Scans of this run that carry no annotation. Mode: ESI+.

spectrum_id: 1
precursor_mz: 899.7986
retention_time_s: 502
peak_mz | int
---: | ---:
88.1133 | 0.03
184.0728 | 0.06
264.2677 | 0.04
614.6199 | 0.03
632.6319 | 0.15
650.6468 | 0.03
714.6517 | 0.04
794.6859 | 0.42
812.6984 | 0.24
816.6422 | 0.02
816.7023 | 0.01
816.7368 | 0.01
839.6825 | 0.04
841.7158 | 0.38
882.7307 | 0.01
899.7975 | 1.00

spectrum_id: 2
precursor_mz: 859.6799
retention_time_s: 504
peak_mz | int
---: | ---:
184.0734 | 0.07
185.0777 | 0.02
186.0790 | 0.01
264.2689 | 0.02
632.6323 | 0.01
644.6343 | 0.07
652.6592 | 0.01
662.6439 | 0.10
674.6264 | 0.01
677.6658 | 0.03
678.6633 | 0.04
679.6689 | 0.09
680.6392 | 0.01
694.6707 | 0.01
695.6782 | 0.04
696.6747 | 0.06
697.6782 | 0.15
801.6661 | 0.02
814.7171 | 0.01
824.6957 | 0.34
842.7070 | 0.21
859.6927 | 1.00

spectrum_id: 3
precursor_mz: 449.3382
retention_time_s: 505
peak_mz | int
---: | ---:
59.0634 | 0.39
336.1839 | 0.13
419.3305 | 0.15
428.3221 | 0.11
449.3394 | 1.00

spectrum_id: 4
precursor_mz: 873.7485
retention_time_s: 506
peak_mz | int
---: | ---:
184.0734 | 0.37
185.0765 | 0.05
186.0776 | 0.03
635.6489 | 0.02
652.6564 | 0.04
653.6646 | 0.07
676.6581 | 0.26
687.6221 | 0.02
688.6299 | 0.22
694.6709 | 0.40
815.6995 | 1.00
856.7202 | 0.35

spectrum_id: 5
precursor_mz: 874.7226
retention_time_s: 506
peak_mz | int
---: | ---:
184.0732 | 0.08
677.6624 | 0.04
689.6426 | 1.00
695.6741 | 0.09
815.7045 | 0.02
816.6744 | 0.51
857.7238 | 0.09

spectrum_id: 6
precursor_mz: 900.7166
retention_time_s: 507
peak_mz | int
---: | ---:
184.0737 | 0.10
715.6620 | 0.09
797.5387 | 0.06
813.6819 | 0.03
840.5754 | 0.35
842.6614 | 1.00
900.7238 | 0.45

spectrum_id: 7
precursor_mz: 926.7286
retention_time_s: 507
peak_mz | int
---: | ---:
184.0738 | 0.07
823.5557 | 0.03
866.5943 | 0.18
868.6771 | 1.00
926.7314 | 0.21

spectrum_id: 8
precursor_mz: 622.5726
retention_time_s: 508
peak_mz | int
---: | ---:
252.2668 | 0.04
264.2696 | 0.48
266.2852 | 0.07
282.2771 | 0.06
339.2895 | 0.91
586.5923 | 0.09
604.6039 | 1.00
605.5515 | 0.05

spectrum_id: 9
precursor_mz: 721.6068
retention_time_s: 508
peak_mz | int
---: | ---:
59.0630 | 0.09
184.0742 | 0.09
282.2823 | 0.03
283.2725 | 0.06
284.2832 | 0.02
339.2994 | 0.05
341.2933 | 0.08
342.2900 | 0.02
606.5582 | 0.83
704.5226 | 0.07
719.7806 | 0.02
721.5988 | 1.00

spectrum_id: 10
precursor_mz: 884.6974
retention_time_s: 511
peak_mz | int
---: | ---:
184.0722 | 0.05
339.2902 | 0.37
423.3835 | 0.47
449.4000 | 0.02
504.3412 | 0.05
571.4664 | 0.03
573.4872 | 0.02
613.4732 | 0.02
646.6371 | 0.02
686.6707 | 0.03
687.6259 | 1.00
704.6773 | 0.04
705.6412 | 0.33
808.6999 | 0.03
825.5613 | 0.10
849.6926 | 0.11
856.6605 | 0.02
866.7338 | 0.11
867.6992 | 0.03

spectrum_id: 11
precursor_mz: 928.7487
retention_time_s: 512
peak_mz | int
---: | ---:
184.0733 | 0.08
845.6815 | 0.11
870.6927 | 1.00
928.7461 | 0.26

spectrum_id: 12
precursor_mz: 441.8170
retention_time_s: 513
peak_mz | int
---: | ---:
163.0148 | 0.04
293.1886 | 0.03
321.2117 | 1.00
377.2782 | 0.02
379.2903 | 0.17
441.8157 | 0.24

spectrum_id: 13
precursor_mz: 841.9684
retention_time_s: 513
peak_mz | int
---: | ---:
184.0734 | 1.00
643.6631 | 0.04
660.6660 | 0.06
661.6669 | 0.41
678.6763 | 0.09
679.6785 | 0.63
823.7136 | 0.16
837.6798 | 0.04
838.6766 | 0.07
839.0334 | 0.04
839.6998 | 0.03

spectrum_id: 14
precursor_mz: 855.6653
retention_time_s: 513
peak_mz | int
---: | ---:
184.0738 | 0.12
504.3452 | 0.02
683.5975 | 0.08
712.6451 | 0.02
713.6460 | 0.05
714.6463 | 0.75
807.5826 | 0.08
844.6788 | 0.73
845.6825 | 0.07
855.6675 | 1.00

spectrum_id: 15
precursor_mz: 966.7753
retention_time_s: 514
peak_mz | int
---: | ---:
184.0724 | 0.01
280.2658 | 0.25
282.2783 | 0.29
306.2865 | 0.01
308.2951 | 0.32
310.3133 | 0.06
559.5134 | 0.02
561.5295 | 0.24
562.4116 | 0.02
587.5264 | 0.02
587.5425 | 0.08
589.5432 | 0.15
698.5096 | 0.03
698.5385 | 0.02
700.5050 | 0.02
726.5463 | 0.02
738.6160 | 0.02
844.6731 | 0.04
884.6508 | 0.04
906.6022 | 0.04
906.6899 | 0.02
966.7874 | 1.00

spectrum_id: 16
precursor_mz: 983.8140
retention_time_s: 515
peak_mz | int
---: | ---:
184.0780 | 0.03
280.2635 | 0.29
282.2796 | 0.39
307.3026 | 0.05
308.2955 | 0.33
310.3086 | 0.04
504.3341 | 0.04
559.5200 | 0.04
561.5278 | 0.21
587.5302 | 0.18
589.5585 | 0.26
698.5023 | 0.04
698.5250 | 0.08
700.5328 | 0.14
726.5495 | 0.07
845.6960 | 0.09
866.6583 | 0.04
870.6821 | 0.17
896.7087 | 0.28
923.6215 | 0.03
963.6987 | 0.03
966.7886 | 1.00

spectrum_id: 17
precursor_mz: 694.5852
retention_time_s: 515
peak_mz | int
---: | ---:
245.2243 | 0.03
252.2685 | 0.04
264.2704 | 0.12
292.3025 | 0.11
310.3086 | 0.02
395.3144 | 0.22
397.3339 | 0.25
407.2973 | 0.06
407.3172 | 0.06
409.3297 | 0.11
421.3319 | 0.34
423.3466 | 0.26
561.4828 | 0.11
575.5044 | 0.60
579.5319 | 0.34
589.5107 | 0.12
646.6491 | 0.05
658.6494 | 0.18
658.6800 | 0.04
659.5882 | 0.03
676.6575 | 1.00
676.7078 | 0.03

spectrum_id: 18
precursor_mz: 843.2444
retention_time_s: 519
peak_mz | int
---: | ---:
124.9998 | 0.02
184.0735 | 1.00
185.0764 | 0.04
662.6684 | 0.02
701.6446 | 0.21
702.6470 | 0.35
824.7191 | 0.05
825.7199 | 0.03
840.6339 | 0.03
841.0258 | 0.02
841.6524 | 0.02

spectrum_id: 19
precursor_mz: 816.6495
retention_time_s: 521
peak_mz | int
---: | ---:
184.0734 | 0.18
675.6260 | 1.00
816.6544 | 0.86

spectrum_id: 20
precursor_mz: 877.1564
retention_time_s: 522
peak_mz | int
---: | ---:
476.3147 | 0.02
504.3454 | 0.07
505.3482 | 0.02
562.4234 | 0.04
577.5151 | 0.02
588.4369 | 0.04
589.4308 | 0.02
590.4496 | 0.03
661.6080 | 0.03
687.6337 | 0.02
688.6346 | 0.02
690.6388 | 0.03
690.6705 | 0.01
691.6523 | 0.13
692.6555 | 0.04
693.9783 | 0.02
817.6318 | 0.01
818.6574 | 0.06
819.6518 | 0.02
823.5465 | 0.02
824.5358 | 0.02
877.1584 | 1.00

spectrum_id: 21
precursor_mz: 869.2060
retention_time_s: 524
peak_mz | int
---: | ---:
146.9816 | 0.05
184.0734 | 0.79
504.3434 | 0.06
683.5999 | 0.10
684.5978 | 0.11
685.6018 | 0.12
686.6143 | 0.06
688.6378 | 0.04
709.6124 | 0.10
710.6193 | 0.10
807.5828 | 0.09
808.5896 | 0.09
809.5898 | 0.17
810.5936 | 0.10
833.5959 | 0.10
834.6007 | 0.11
844.6754 | 1.00
845.6820 | 0.77
846.6791 | 0.06
866.6573 | 1.00
866.9270 | 0.05
867.6635 | 0.90

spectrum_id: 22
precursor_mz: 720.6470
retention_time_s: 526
peak_mz | int
---: | ---:
184.0738 | 0.02
263.2379 | 0.04
265.2532 | 0.03
282.2797 | 0.02
283.2825 | 0.02
310.3125 | 0.04
313.2734 | 0.03
339.2915 | 0.02
340.2940 | 0.02
407.3160 | 0.03
421.3326 | 0.79
423.3481 | 0.73
435.3494 | 0.04
547.4713 | 0.02
587.5054 | 0.05
601.5204 | 1.00
605.5479 | 0.44
615.5317 | 0.03
685.5869 | 0.03
703.5873 | 0.13

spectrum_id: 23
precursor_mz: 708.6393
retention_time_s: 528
peak_mz | int
---: | ---:
263.2375 | 0.02
265.2534 | 0.04
407.3202 | 0.03
409.3318 | 1.00
411.3479 | 0.28
435.3467 | 0.35
437.3629 | 0.61
463.3834 | 0.03
519.4397 | 0.03
547.4733 | 0.15
575.5034 | 0.80
603.5341 | 0.44
691.5886 | 0.07

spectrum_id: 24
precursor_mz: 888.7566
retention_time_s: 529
peak_mz | int
---: | ---:
184.0742 | 0.03
571.4692 | 0.07
573.4866 | 0.27
575.4974 | 0.08
589.4818 | 0.03
591.4946 | 0.04
599.5023 | 0.23
601.5233 | 0.05
617.5058 | 0.04
689.6419 | 0.06
691.6450 | 0.02
703.6604 | 0.14
830.6632 | 0.15
835.7109 | 0.03
853.7269 | 0.92
871.7410 | 0.12
888.7533 | 1.00

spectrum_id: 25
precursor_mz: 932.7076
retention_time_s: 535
peak_mz | int
---: | ---:
184.0734 | 0.15
689.6475 | 0.04
690.6428 | 0.17
830.6576 | 0.03
831.6694 | 0.19
844.6785 | 0.09
845.6835 | 0.73
859.6964 | 0.03
870.6722 | 0.02
870.7034 | 0.02
872.6036 | 0.04
873.7104 | 0.08
873.7382 | 0.02
874.7139 | 0.73
932.7146 | 1.00

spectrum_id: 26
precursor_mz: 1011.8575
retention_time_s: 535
peak_mz | int
---: | ---:
184.0736 | 0.04
307.3016 | 0.05
308.2951 | 0.68
310.3110 | 0.14
587.5420 | 0.12
589.5519 | 0.38
604.5484 | 0.04
726.5157 | 0.05
726.5515 | 0.12
728.5536 | 0.04
831.6556 | 0.03
870.6878 | 0.02
871.6833 | 0.03
871.7063 | 0.03
871.7296 | 0.03
872.7148 | 0.03
880.6909 | 0.03
894.6536 | 0.03
896.7257 | 0.02
993.8100 | 0.02
994.8194 | 1.00

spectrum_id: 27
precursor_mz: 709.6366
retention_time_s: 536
peak_mz | int
---: | ---:
263.2386 | 0.04
264.2415 | 0.03
407.3164 | 0.27
408.3197 | 0.36
409.3306 | 0.41
410.3346 | 0.57
411.3450 | 0.38
412.3514 | 0.46
435.3469 | 0.16
436.3510 | 0.29
438.3673 | 0.03
575.5062 | 0.08
576.5054 | 0.45
603.5330 | 0.11
604.5375 | 1.00
692.5942 | 0.04

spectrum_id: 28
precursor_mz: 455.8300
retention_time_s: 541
peak_mz | int
---: | ---:
163.0156 | 0.03
166.0612 | 0.02
320.1965 | 0.04
321.2109 | 1.00
407.3187 | 0.16
455.8348 | 0.22

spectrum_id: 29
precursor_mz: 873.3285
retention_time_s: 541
peak_mz | int
---: | ---:
86.0982 | 0.02
125.0002 | 0.06
184.0733 | 1.00
185.0759 | 0.11
608.4641 | 0.02
869.9176 | 0.04
870.9230 | 0.07

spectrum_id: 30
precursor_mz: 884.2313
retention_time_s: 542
peak_mz | int
---: | ---:
184.0732 | 0.22
504.3447 | 0.02
689.6409 | 0.03
690.6453 | 0.02
711.6258 | 0.08
712.6311 | 0.06
835.6174 | 0.12
836.6238 | 0.09
872.7089 | 1.00
873.7127 | 0.95
874.7148 | 0.06

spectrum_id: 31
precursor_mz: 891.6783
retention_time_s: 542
peak_mz | int
---: | ---:
504.3444 | 0.09
505.3536 | 0.01
573.4860 | 0.01
574.4920 | 0.03
575.5015 | 0.03
576.5084 | 0.06
590.4514 | 0.09
600.5107 | 0.01
601.5157 | 0.02
602.5211 | 0.03
618.5175 | 0.02
689.6426 | 0.03
707.4987 | 0.04
750.5542 | 0.01
824.5441 | 0.02
851.5823 | 0.02
856.7439 | 0.13
872.7108 | 0.03
873.7108 | 0.01
874.7582 | 0.06
888.8283 | 0.01
891.6826 | 1.00

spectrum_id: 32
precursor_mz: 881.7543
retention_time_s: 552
peak_mz | int
---: | ---:
184.0730 | 0.18
599.5045 | 0.04
698.6152 | 0.04
822.6091 | 0.06
872.7097 | 1.00
873.7137 | 0.97
874.7122 | 0.08
881.7484 | 0.99

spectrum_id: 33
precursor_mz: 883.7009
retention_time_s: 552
peak_mz | int
---: | ---:
184.0732 | 0.11
689.6423 | 0.02
711.6229 | 0.09
835.6148 | 0.14
872.7092 | 1.00
873.7109 | 0.16
883.6973 | 0.39

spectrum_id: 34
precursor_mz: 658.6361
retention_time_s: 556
peak_mz | int
---: | ---:
360.3534 | 0.18
640.6283 | 1.00

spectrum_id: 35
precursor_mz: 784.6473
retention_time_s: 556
peak_mz | int
---: | ---:
184.0740 | 0.32
264.2711 | 0.15
321.2080 | 0.05
366.3879 | 0.03
395.3513 | 0.08
395.3737 | 0.03
504.3485 | 0.04
579.5519 | 0.09
586.5882 | 0.07
590.4570 | 0.16
601.5125 | 0.08
604.5815 | 0.04
604.6056 | 0.26
622.6224 | 0.07
643.6025 | 0.03
680.6157 | 0.02
696.5792 | 0.08
702.6000 | 0.05
725.5046 | 0.10
749.5729 | 0.03
766.6523 | 0.59
784.6439 | 1.00

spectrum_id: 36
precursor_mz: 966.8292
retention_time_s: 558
peak_mz | int
---: | ---:
264.2680 | 0.10
530.5332 | 0.06
548.5405 | 0.21
566.5502 | 0.03
603.5345 | 0.02
948.8214 | 1.00
966.8245 | 0.73

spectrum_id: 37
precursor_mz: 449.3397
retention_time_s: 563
peak_mz | int
---: | ---:
59.0630 | 0.67
321.2114 | 0.05
322.2041 | 0.04
322.2231 | 0.02
394.3413 | 0.03
449.3413 | 1.00

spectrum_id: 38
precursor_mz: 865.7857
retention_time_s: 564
peak_mz | int
---: | ---:
549.4882 | 0.11
550.4924 | 0.22
551.5025 | 0.07
552.5067 | 0.11
565.4813 | 0.15
566.4828 | 0.27
567.4423 | 0.07
568.4447 | 0.15
569.4575 | 0.04
570.4611 | 0.08
572.4773 | 0.10
576.5071 | 0.06
577.5179 | 0.17
578.5237 | 0.41
591.4973 | 0.47
592.5015 | 1.00
593.5113 | 0.07
594.5148 | 0.17
599.5005 | 0.07
600.5060 | 0.18
620.5303 | 0.05
848.7131 | 0.32

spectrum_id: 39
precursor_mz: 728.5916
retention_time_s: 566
peak_mz | int
---: | ---:
264.2706 | 0.02
265.2587 | 0.03
292.2972 | 0.03
308.2892 | 0.02
339.2895 | 1.00
390.2767 | 0.52
462.2963 | 0.07
548.5343 | 0.02
587.5392 | 0.32
613.5621 | 0.04
710.5688 | 0.03
710.5916 | 0.04

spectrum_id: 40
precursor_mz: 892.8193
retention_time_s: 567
peak_mz | int
---: | ---:
339.2887 | 0.04
573.4852 | 0.11
575.5041 | 1.00
576.5062 | 0.07
577.5184 | 0.60
578.5167 | 0.04
579.5255 | 0.04
591.4949 | 0.06
592.5012 | 0.11
593.5082 | 0.18
601.5185 | 0.54
603.5346 | 0.91
605.5444 | 0.06
618.5143 | 0.08
619.5232 | 0.17
620.5363 | 0.04
621.5355 | 0.05
709.6122 | 0.05
833.6071 | 0.08
839.7467 | 0.06
857.7585 | 0.80
875.7678 | 0.27

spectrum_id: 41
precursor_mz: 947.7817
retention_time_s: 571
peak_mz | int
---: | ---:
59.0628 | 0.08
184.0714 | 0.23
185.0755 | 0.07
846.6753 | 0.24
846.7024 | 0.08
859.7042 | 0.07
860.7072 | 0.49
860.7598 | 0.09
872.6995 | 0.19
872.7344 | 0.06
873.7073 | 0.15
873.7446 | 0.06
874.7218 | 0.05
888.6138 | 0.06
888.6511 | 0.06
888.7549 | 0.12
889.7334 | 1.00
895.6700 | 0.08
912.7961 | 0.15
912.8278 | 0.20
930.7528 | 0.05
930.8104 | 0.07

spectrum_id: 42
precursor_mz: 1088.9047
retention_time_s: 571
peak_mz | int
---: | ---:
264.2675 | 0.02
626.5815 | 0.11
628.5975 | 0.02
644.5947 | 0.09
1070.8909 | 1.00
1088.8958 | 0.52

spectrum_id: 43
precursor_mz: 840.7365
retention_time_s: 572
peak_mz | int
---: | ---:
259.2058 | 0.06
261.2214 | 0.04
311.2594 | 0.09
337.2740 | 0.08
541.4255 | 0.09
543.4417 | 0.59
545.4582 | 0.54
547.4725 | 0.70
549.4886 | 0.04
551.5035 | 0.20
567.4442 | 0.04
569.4571 | 1.00
571.4733 | 0.19
573.4888 | 0.60
575.5052 | 0.15
595.4738 | 0.26
597.4885 | 0.24
599.5042 | 0.36
601.5187 | 0.11
805.6726 | 0.08
823.6834 | 0.75
838.0325 | 0.04

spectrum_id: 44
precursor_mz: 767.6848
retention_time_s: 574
peak_mz | int
---: | ---:
467.4023 | 0.05
468.4129 | 0.07
469.4168 | 0.06
470.4221 | 0.04
492.4119 | 0.06
493.4148 | 0.10
494.4214 | 0.13
495.4304 | 0.05
496.4358 | 0.05
521.4457 | 0.05
522.4560 | 0.05
523.4659 | 0.02
524.4682 | 0.02
548.4747 | 0.02
549.4755 | 0.04
550.4856 | 0.05
551.4949 | 0.04
552.4943 | 0.04
577.5094 | 0.08
578.5157 | 0.10
579.5233 | 0.02
767.6827 | 1.00

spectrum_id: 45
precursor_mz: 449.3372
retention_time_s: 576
peak_mz | int
---: | ---:
59.0635 | 0.60
60.0613 | 0.01
85.0341 | 0.01
102.1319 | 0.01
171.1184 | 0.02
237.1165 | 0.01
267.1848 | 0.03
285.2246 | 0.03
366.2221 | 0.03
407.2268 | 0.02
413.2601 | 0.02
449.3408 | 1.00

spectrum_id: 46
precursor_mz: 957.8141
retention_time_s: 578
peak_mz | int
---: | ---:
59.0637 | 0.02
184.0764 | 0.03
545.4495 | 0.01
856.7068 | 0.02
858.7091 | 0.01
870.6953 | 0.41
873.7054 | 0.02
874.7259 | 0.04
897.6434 | 0.06
897.7163 | 0.01
899.7255 | 0.19
954.7725 | 0.01
957.8228 | 1.00

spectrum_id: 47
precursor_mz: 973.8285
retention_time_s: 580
peak_mz | int
---: | ---:
184.0734 | 0.09
872.7078 | 0.71
886.7238 | 1.00
973.8372 | 0.17

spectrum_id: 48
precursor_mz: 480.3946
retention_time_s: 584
peak_mz | int
---: | ---:
88.1134 | 0.96
89.1172 | 0.33
90.1151 | 0.05
90.1224 | 0.06
308.2927 | 0.08
339.2916 | 0.33
339.3135 | 0.02
344.9302 | 0.03
463.1696 | 0.15
480.3975 | 1.00

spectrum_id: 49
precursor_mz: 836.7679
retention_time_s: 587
peak_mz | int
---: | ---:
88.1137 | 0.23
549.4868 | 0.07
551.4988 | 0.03
563.4733 | 0.02
577.5190 | 0.52
605.5487 | 0.02
777.5895 | 0.01
819.6906 | 0.02
836.7606 | 1.00

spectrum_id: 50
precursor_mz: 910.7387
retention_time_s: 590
peak_mz | int
---: | ---:
59.0632 | 0.01
551.5128 | 0.01
599.5028 | 0.02
601.5263 | 0.04
611.4687 | 0.05
613.4825 | 0.05
615.4899 | 0.01
851.5693 | 0.01
851.6019 | 0.01
851.6430 | 0.01
875.6955 | 0.02
893.7132 | 0.43
910.7507 | 1.00

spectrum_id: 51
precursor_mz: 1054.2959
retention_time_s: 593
peak_mz | int
---: | ---:
221.0820 | 0.03
281.0548 | 0.04
295.1028 | 0.02
341.0238 | 0.02
355.0702 | 0.12
415.0335 | 0.01
429.0905 | 0.06
503.1068 | 0.05
577.1166 | 0.01
607.6200 | 0.01
626.6323 | 0.02
633.6411 | 0.02
634.6358 | 0.02
635.6280 | 0.02
651.6439 | 0.01
652.6410 | 0.02
653.6460 | 0.02
653.6691 | 0.01
1035.8596 | 0.01
1035.9050 | 0.03
1037.2662 | 0.03
1054.2942 | 1.00

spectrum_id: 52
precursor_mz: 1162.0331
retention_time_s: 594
peak_mz | int
---: | ---:
264.2721 | 0.02
427.3024 | 0.02
612.6070 | 0.02
630.6163 | 0.11
648.6174 | 0.02
1056.9155 | 0.64
1070.9015 | 0.02
1074.9188 | 0.30
1126.9421 | 0.02
1144.9603 | 0.02
1162.0323 | 1.00

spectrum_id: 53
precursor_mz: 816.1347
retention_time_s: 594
peak_mz | int
---: | ---:
124.9989 | 0.03
184.0730 | 1.00
185.0769 | 0.06
551.4857 | 0.03
631.5678 | 0.03

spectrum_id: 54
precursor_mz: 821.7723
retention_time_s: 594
peak_mz | int
---: | ---:
520.4438 | 0.04
521.4530 | 0.18
522.4584 | 0.31
523.4643 | 0.23
524.4683 | 0.22
525.4779 | 0.04
546.4582 | 0.07
547.4675 | 0.37
548.4740 | 0.68
549.4829 | 0.68
550.4885 | 1.00
551.4921 | 0.04
552.4960 | 0.04
574.4879 | 0.11
575.4968 | 0.32
576.5026 | 0.45
577.5082 | 0.12
578.5120 | 0.13
603.5251 | 0.03
604.5333 | 0.05
786.6965 | 0.03
804.7046 | 0.16

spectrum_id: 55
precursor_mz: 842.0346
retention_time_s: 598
peak_mz | int
---: | ---:
88.1115 | 0.04
88.1181 | 0.03
184.0733 | 1.00
552.5147 | 0.03
657.6434 | 0.03
687.6156 | 0.06
824.6960 | 0.31

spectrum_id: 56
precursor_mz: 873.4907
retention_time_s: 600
peak_mz | int
---: | ---:
184.0741 | 0.58
185.0768 | 0.09
263.2367 | 0.04
572.4755 | 0.08
573.4865 | 0.52
574.4912 | 0.91
575.4975 | 0.96
576.5034 | 1.00
577.5101 | 0.30
578.5135 | 0.20
598.4904 | 0.11
599.4985 | 0.31
600.5048 | 0.47
601.5146 | 0.67
602.5210 | 0.79
603.5287 | 0.04
604.5331 | 0.05
838.7276 | 0.09
855.7354 | 0.13
856.7411 | 0.81
870.9313 | 0.05
870.9774 | 0.04

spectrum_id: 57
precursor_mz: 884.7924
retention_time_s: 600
peak_mz | int
---: | ---:
184.0742 | 0.05
263.2376 | 0.02
337.2757 | 0.02
523.4728 | 0.08
551.5004 | 0.03
563.4984 | 0.02
573.4911 | 0.03
575.4986 | 0.04
576.5069 | 0.03
585.4880 | 0.16
587.5031 | 1.00
589.5187 | 0.14
597.4858 | 0.03
599.5051 | 0.69
601.5168 | 0.10
602.4935 | 0.02
603.5181 | 0.02
611.4977 | 0.03
613.5195 | 0.04
849.7315 | 0.04
867.7445 | 0.50
881.9052 | 0.02

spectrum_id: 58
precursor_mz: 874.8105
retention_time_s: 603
peak_mz | int
---: | ---:
184.0741 | 0.23
185.0778 | 0.05
263.2360 | 0.03
264.2419 | 0.03
265.2505 | 0.02
573.4886 | 0.25
574.4909 | 0.72
575.4965 | 1.00
576.5067 | 0.92
577.5099 | 0.95
578.5192 | 0.04
579.5258 | 0.04
599.5048 | 0.07
600.5066 | 0.25
601.5134 | 0.48
602.5225 | 0.73
603.5256 | 0.84
689.6446 | 0.12
839.7363 | 0.08
856.7465 | 0.02
857.7484 | 0.62
871.9676 | 0.05

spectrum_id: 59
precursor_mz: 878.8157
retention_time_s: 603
peak_mz | int
---: | ---:
60.0842 | 0.01
102.1293 | 0.52
574.4905 | 0.01
575.5032 | 0.02
576.5128 | 0.01
577.5118 | 0.01
596.4830 | 0.01
597.4877 | 0.01
598.4888 | 0.02
876.0175 | 0.01
878.8091 | 1.00

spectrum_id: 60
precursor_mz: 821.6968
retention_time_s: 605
peak_mz | int
---: | ---:
237.2220 | 0.06
238.2249 | 0.03
239.2375 | 0.03
263.2372 | 0.02
311.2591 | 0.02
521.4553 | 0.37
522.4587 | 0.48
523.4704 | 0.25
524.4740 | 0.35
547.4698 | 0.68
548.4734 | 0.84
549.4847 | 0.83
550.4883 | 1.00
575.5013 | 0.43
576.5045 | 0.63
577.5188 | 0.08
578.5197 | 0.17
603.5339 | 0.02
604.5373 | 0.07
786.7018 | 0.02
804.7141 | 0.18
819.1175 | 0.06

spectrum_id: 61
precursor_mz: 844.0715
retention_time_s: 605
peak_mz | int
---: | ---:
184.0731 | 1.00
185.0738 | 0.06
520.4546 | 0.08
521.4561 | 0.36
522.4559 | 0.47
523.4714 | 0.22
524.4543 | 0.06
524.4743 | 0.22
547.4713 | 0.65
548.4764 | 0.68
549.4849 | 0.57
550.4877 | 0.75
571.4874 | 0.07
575.5037 | 0.41
576.5071 | 0.61
577.5154 | 0.36
578.5170 | 0.28
604.5191 | 0.04
659.5992 | 0.16
821.7357 | 0.07
841.9793 | 0.07
842.0305 | 0.05

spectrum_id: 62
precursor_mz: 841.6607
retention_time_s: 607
peak_mz | int
---: | ---:
184.0762 | 1.00
262.2592 | 0.05
586.4972 | 0.11
687.6223 | 0.24

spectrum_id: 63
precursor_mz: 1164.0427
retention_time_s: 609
peak_mz | int
---: | ---:
88.1151 | 0.01
427.3018 | 0.01
614.6116 | 0.02
632.6326 | 0.10
650.6351 | 0.02
792.6554 | 0.01
792.6951 | 0.01
794.6924 | 0.01
1058.8666 | 0.01
1058.9301 | 0.27
1062.9706 | 0.02
1076.9391 | 0.15
1128.9551 | 0.02
1128.9928 | 0.01
1147.0044 | 0.01
1160.2725 | 0.01
1164.0417 | 1.00

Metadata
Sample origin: Mus musculus
Enos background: +/+
Material: sciatic nerve
Health: control
Genotype: db/m
Dataset: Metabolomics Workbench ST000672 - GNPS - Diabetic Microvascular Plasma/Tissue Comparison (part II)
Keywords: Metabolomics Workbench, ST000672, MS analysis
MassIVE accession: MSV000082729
